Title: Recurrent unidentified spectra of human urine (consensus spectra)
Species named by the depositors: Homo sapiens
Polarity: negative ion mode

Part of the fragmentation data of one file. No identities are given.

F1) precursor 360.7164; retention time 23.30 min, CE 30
360.715 999
126.905 390
156.895 16
293.179 16
236.105 12
164.927 10
166.924 9

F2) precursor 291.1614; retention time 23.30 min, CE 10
291.160 999
247.170 24

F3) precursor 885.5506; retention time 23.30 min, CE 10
885.549 999

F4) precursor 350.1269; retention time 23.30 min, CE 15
350.126 999
265.148 990
61.988 30
146.966 22

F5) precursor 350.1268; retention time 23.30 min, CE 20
265.148 999
350.126 178
61.988 36

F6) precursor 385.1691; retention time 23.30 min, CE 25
385.169 999
112.985 21
80.964 17
96.959 11
305.176 7

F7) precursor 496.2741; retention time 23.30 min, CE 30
496.273 999
458.128 47
460.126 28
222.849 19
367.157 18
224.846 12

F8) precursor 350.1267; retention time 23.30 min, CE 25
265.148 999
61.988 43
350.126 24

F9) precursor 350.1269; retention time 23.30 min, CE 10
350.126 999
265.148 151
282.842 38
146.966 15
321.873 12
281.848 8
174.956 8
224.883 5

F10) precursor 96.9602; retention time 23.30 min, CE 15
96.960 999
78.959 47
69.034 13
95.050 10

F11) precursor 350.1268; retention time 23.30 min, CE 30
265.148 999
61.988 50
96.960 38

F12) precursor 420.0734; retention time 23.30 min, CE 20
352.086 999
374.068 202
353.089 161
341.103 44
375.071 37
272.128 33
116.927 25

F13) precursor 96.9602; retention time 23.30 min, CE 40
79.957 999
96.960 847
78.959 122
81.953 36

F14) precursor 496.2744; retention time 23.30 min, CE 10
496.273 999
496.102 62
495.295 18
495.333 11

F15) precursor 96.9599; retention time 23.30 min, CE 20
96.960 999
78.959 52
79.957 15

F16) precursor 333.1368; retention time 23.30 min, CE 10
265.148 999
333.135 423
129.976 21

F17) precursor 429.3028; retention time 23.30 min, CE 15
429.301 999
292.870 10
225.897 6

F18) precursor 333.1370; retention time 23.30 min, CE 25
265.148 999

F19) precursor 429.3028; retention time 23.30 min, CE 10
429.301 999
360.859 9
225.896 5

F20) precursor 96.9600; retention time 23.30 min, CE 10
96.960 999
78.959 22

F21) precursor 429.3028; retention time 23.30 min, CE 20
429.301 999

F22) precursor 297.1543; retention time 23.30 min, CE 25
297.153 999
92.928 9
183.012 8
166.924 7
229.039 6

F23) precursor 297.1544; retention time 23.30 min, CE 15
297.153 999
92.928 10
166.924 9
229.039 6

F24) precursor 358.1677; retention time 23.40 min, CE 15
358.166 999

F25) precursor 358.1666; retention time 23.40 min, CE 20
358.166 999
357.155 18

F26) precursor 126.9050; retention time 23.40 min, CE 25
126.905 999
55.030 6

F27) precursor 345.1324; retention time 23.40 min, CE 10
345.132 999
277.144 711
278.148 103
197.115 71

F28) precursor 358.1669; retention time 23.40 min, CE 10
358.166 999
357.155 16

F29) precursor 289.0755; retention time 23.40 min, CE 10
289.075 999
209.118 8

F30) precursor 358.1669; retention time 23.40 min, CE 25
358.166 999
340.155 9

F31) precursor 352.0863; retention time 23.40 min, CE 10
352.086 999
272.129 12

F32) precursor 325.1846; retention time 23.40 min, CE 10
325.184 999
174.956 17
278.876 9
234.886 7

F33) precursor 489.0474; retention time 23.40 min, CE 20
421.059 999
422.062 169
443.041 96
352.853 27
284.931 20

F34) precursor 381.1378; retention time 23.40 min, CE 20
381.137 999
96.959 42
126.904 36

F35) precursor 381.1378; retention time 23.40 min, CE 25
381.137 999
96.959 180
126.904 56
300.124 10
299.090 7
301.144 6
86.985 5

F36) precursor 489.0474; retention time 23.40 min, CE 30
421.059 999
341.102 247
422.062 162
443.041 61
79.956 52
342.105 31
216.943 30
374.067 21

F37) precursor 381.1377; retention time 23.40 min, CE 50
96.959 999
126.904 73
79.956 33

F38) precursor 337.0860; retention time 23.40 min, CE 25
279.127 999
280.130 125
96.959 30

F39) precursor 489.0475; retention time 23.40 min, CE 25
421.059 999
422.062 165
443.041 82
341.103 51
374.067 25

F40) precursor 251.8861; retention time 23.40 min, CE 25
137.892 999
139.908 806
95.918 100
183.897 54
99.925 52
183.914 48
86.938 42
177.861 40
112.985 36
161.867 35

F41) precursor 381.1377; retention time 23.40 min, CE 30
381.137 999
96.959 596
126.904 97
301.144 16
79.956 12

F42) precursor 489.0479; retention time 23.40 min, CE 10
421.060 999
489.048 178
422.063 175
443.041 117
352.919 23
444.045 22

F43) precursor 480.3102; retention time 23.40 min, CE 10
480.309 999
255.232 24

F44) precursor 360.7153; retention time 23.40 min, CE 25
360.715 999
126.905 76
293.177 8

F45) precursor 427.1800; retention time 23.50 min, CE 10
427.179 999
426.196 9
426.164 6

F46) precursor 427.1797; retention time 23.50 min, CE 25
427.179 999
96.959 8
369.173 6

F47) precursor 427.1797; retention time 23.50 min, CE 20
427.179 999
426.195 9

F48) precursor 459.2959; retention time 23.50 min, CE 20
459.294 999
174.956 19
119.947 12
161.014 9
322.887 9
276.881 6
279.895 5

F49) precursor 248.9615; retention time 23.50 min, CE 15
112.985 999
180.973 27
136.910 23
180.900 22

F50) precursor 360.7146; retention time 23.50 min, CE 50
126.904 999
360.714 295

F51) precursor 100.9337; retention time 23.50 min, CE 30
100.934 999
83.931 252
59.014 11

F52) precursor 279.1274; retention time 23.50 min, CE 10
279.127 999
279.614 17
278.148 16

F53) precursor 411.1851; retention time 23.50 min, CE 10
411.184 999
410.201 6

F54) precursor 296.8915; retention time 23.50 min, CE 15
92.928 999
102.957 494
166.924 400
228.903 153
160.915 78
229.039 62
170.944 59
166.835 24
112.985 24
164.927 22

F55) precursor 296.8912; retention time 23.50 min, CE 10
92.928 999
228.903 878
102.957 414
166.924 343
160.915 146
170.944 121
229.039 61
206.874 46
250.882 40
181.917 33

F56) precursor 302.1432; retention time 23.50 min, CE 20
302.143 999
166.924 19
112.985 10
79.956 6

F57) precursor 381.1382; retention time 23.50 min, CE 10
381.138 999
126.904 13
312.858 12
86.985 5

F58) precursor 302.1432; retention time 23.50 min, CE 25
302.143 999
166.923 19
79.956 15
112.984 10
258.150 6
124.006 5

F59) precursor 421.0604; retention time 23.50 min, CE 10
421.060 999
352.086 15
352.853 11

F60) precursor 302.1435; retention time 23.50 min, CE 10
302.143 999
166.924 13
112.985 11
234.911 10

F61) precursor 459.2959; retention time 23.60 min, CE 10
459.294 999
322.887 17
323.909 10
390.875 5
323.886 5

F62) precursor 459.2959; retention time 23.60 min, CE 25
459.294 999
174.956 30
119.947 12
161.014 8
232.891 6

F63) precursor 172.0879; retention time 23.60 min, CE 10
172.088 999
156.057 21

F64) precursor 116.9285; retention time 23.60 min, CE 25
116.928 999
99.926 386
73.029 23

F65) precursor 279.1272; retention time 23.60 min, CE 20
279.127 999
96.960 36

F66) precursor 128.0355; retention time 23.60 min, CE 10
128.035 999
127.869 157
128.010 16

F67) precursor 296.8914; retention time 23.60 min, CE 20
92.928 999
102.957 509
166.924 359
229.039 55
160.915 35
162.884 28
166.835 27
170.944 27
112.985 24
206.892 21

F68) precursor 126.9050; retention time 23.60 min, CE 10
126.905 999
126.031 82
127.015 73
126.881 23
127.076 7
125.873 7

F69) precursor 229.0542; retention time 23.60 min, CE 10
229.054 999
149.097 11

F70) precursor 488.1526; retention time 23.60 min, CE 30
488.151 999
453.182 11
160.842 9

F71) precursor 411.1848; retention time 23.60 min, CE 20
411.184 999
96.959 9

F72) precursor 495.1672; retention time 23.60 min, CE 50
427.179 999
96.959 200
428.182 181
80.964 144
222.849 130
79.956 60
184.876 48
186.872 42
220.852 37
224.846 30

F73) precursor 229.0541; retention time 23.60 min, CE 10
229.054 999
149.097 10

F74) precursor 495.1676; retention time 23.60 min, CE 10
495.167 999
427.179 282
426.998 56
428.182 42
359.012 22

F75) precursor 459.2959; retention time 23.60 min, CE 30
459.294 999
174.956 27
119.947 15
232.891 6
161.014 6
129.975 5

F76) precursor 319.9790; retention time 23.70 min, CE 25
319.979 999
126.904 31

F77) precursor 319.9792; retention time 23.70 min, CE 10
319.979 999

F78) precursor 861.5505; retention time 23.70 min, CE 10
861.549 999

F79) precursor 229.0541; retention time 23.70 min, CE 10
229.054 999
149.097 11

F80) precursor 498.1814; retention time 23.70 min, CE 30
453.182 999
125.873 272
418.213 263
498.179 44
454.184 35
450.203 26

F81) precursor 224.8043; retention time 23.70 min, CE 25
224.804 999
126.905 260
96.960 40
139.897 17
127.015 15

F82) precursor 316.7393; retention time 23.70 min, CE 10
316.739 999
112.985 100
248.960 50
180.973 35
180.899 12

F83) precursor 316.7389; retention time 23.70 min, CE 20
316.739 999
112.985 75
272.788 12
116.927 8
136.909 6
180.972 5

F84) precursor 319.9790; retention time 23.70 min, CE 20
319.979 999
126.904 7

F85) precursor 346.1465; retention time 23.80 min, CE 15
346.145 999
209.919 6

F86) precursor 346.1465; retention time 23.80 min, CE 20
346.145 999
163.913 7

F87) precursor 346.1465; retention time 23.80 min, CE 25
346.145 999
331.122 11
163.913 5

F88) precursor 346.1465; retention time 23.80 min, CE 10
346.145 999
209.919 7

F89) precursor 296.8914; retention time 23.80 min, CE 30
92.928 999
102.957 503
166.924 157
138.929 74
229.039 55
112.985 36
238.835 33
118.894 32
102.933 27
166.835 20

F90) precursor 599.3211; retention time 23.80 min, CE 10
599.320 999
598.308 36

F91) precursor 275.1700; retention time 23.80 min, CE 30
275.169 999
79.957 572
80.965 53
138.910 44
206.898 40
138.928 26
156.921 23
229.841 22
129.024 21
112.985 20

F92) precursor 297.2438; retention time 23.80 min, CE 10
297.243 999
297.153 50
297.137 11
297.115 5

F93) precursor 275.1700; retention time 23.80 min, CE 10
275.169 999
206.898 75
112.985 21
229.874 11
207.918 10
206.915 10
207.898 8
129.023 7
206.989 6

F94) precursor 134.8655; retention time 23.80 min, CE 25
134.865 999
135.045 17

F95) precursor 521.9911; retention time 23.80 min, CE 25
254.936 999
476.993 692
442.023 251
477.993 201
521.990 126
328.955 107
255.936 86
443.025 82
494.200 49
388.210 48

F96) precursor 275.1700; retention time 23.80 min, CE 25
275.169 999
79.957 110
206.898 55
80.965 23
138.911 21
138.928 20
112.985 15
129.024 13
156.921 13
229.841 12

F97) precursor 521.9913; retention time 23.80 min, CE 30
254.936 999
476.992 203
328.955 192
442.024 105
255.936 88
219.967 74
388.210 63
477.992 59
404.204 53
443.024 33

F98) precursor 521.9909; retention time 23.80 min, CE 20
476.992 999
521.990 740
254.936 479
477.994 325
442.024 279
494.199 135
476.189 97
443.024 89
432.199 40
255.936 40

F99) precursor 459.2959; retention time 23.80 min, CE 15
459.294 999
322.887 11
119.947 8
255.922 7
161.014 5

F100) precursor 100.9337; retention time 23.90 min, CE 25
100.933 999
83.931 80
73.029 8
59.014 7
